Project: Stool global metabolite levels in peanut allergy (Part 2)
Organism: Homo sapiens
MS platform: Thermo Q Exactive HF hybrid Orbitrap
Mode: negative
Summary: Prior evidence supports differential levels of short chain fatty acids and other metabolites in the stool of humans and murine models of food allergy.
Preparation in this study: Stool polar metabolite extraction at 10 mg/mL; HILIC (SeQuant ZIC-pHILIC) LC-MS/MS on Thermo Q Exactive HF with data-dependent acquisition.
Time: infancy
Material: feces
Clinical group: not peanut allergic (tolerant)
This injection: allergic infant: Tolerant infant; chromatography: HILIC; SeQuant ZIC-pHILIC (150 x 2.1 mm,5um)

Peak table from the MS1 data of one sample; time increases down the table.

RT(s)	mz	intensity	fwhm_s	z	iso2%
484	152.035	2.1e5	14	-	-
484	173.093	9.8e4	19	-	-
484	138.976	6.7e4	13	-	-
484	165.076	6.6e4	20	-	-
484	140.986	4.8e4	9	-	-
484	143.071	4.5e4	16	-	-
484	74.032	4.4e4	23	-	-
486	142.050	7.3e4	21	-	-
486	124.987	7.0e4	13	-	-
486	144.030	7.0e4	13	-	-
486	91.039	4.7e4	24	-	-
487	148.043	1.9e5	6	-	-
487	115.076	1.5e5	73	-	-
487	218.103	1.5e5	21	1	-
487	289.166	1.4e5	13	1	-
487	264.088	1.3e5	13	-	-
487	181.087	1.2e5	15	-	-
487	144.078	9.3e4	16	-	-
487	193.071	8.9e4	24	1	-
487	437.097	7.0e4	12	-	-
487	207.087	6.8e4	27	-	-
487	196.061	6.5e4	22	-	-
489	121.029	1.4e5	36	-	-
489	304.104	6.7e4	29	-	-
489	98.024	6.2e4	16	-	-
489	415.183	5.8e4	21	-	-
489	197.118	3.8e4	16	-	-
489	247.109	3.8e4	21	-	-
490	175.024	2.3e5	24	-	-
490	206.049	1.8e5	13	-	-
490	243.062	1.4e5	20	-	-
490	131.034	1.1e5	20	-	-
490	265.136	7.8e4	4	-	-
490	231.051	7.3e4	30	-	-
490	145.050	6.1e4	53	-	-
490	277.093	5.8e4	32	-	-
490	195.087	5.6e4	17	-	-
490	202.017	4.9e4	13	-	-
490	138.019	4.9e4	15	-	-
490	96.976	4.5e4	18	-	-
490	142.991	4.0e4	8	-	-
490	413.130	4.0e4	27	-	-
490	193.017	3.9e4	14	-	-
492	288.109	2.4e5	14	1	-
492	186.564	2.2e5	16	2	-
492	141.073	8.4e4	12	-	-
492	181.050	6.1e4	18	-	-
492	131.090	4.9e4	14	-	-
492	130.050	4.2e4	19	-	-
493	116.071	1.7e5	27	-	-
493	375.140	1.3e5	15	1	-
493	273.088	1.1e5	17	-	-
493	121.045	8.1e4	10	-	-
493	96.969	7.0e4	30	-	-
493	405.071	6.6e4	13	-	-
493	117.055	4.3e4	25	-	-
493	129.091	4.2e4	35	-	-
493	181.051	4.2e4	7	-	-
493	198.574	4.1e4	15	-	-
493	171.044	3.7e4	11	-	-
494	374.136	1.2e5	17	-	-
494	94.029	1.2e5	11	-	-
494	230.103	9.0e4	17	-	-
494	119.057	7.3e4	13	-	-
494	137.035	6.7e4	13	-	-
494	283.155	6.2e4	16	-	-
494	119.010	5.9e4	11	-	-
494	211.072	5.7e4	19	-	-
494	165.076	5.3e4	14	-	-
494	170.045	4.5e4	18	-	-
494	188.082	4.0e4	11	-	-
496	143.058	9.2e4	12	-	-
496	531.121	8.4e4	10	1	-
496	121.045	8.1e4	6	-	-
496	150.078	7.5e4	14	-	-
496	391.055	7.2e4	9	-	-
496	256.094	6.2e4	14	-	-
496	115.039	4.8e4	14	-	-
496	247.063	4.8e4	9	-	-
496	398.156	4.6e4	14	-	-
496	129.055	4.3e4	35	-	-
496	307.067	4.3e4	18	-	-
496	217.119	3.9e4	28	-	-
497	111.019	1.2e5	31	-	-
497	264.981	8.5e4	6	-	-
497	287.038	7.6e4	16	-	-
497	180.066	7.5e4	10	-	-
497	119.058	6.6e4	16	-	-
497	203.056	6.2e4	23	-	-
497	169.017	5.3e4	14	-	-
497	119.011	5.0e4	5	-	-
497	259.094	4.9e4	27	-	-
497	74.993	4.7e4	32	-	-
497	189.033	3.9e4	18	-	-
499	180.066	6.7e4	14	-	-
499	119.025	4.8e4	19	-	-
499	271.093	4.8e4	18	-	-
499	366.130	4.3e4	20	-	-
499	94.996	4.2e4	34	-	-
499	193.035	4.1e4	21	-	-
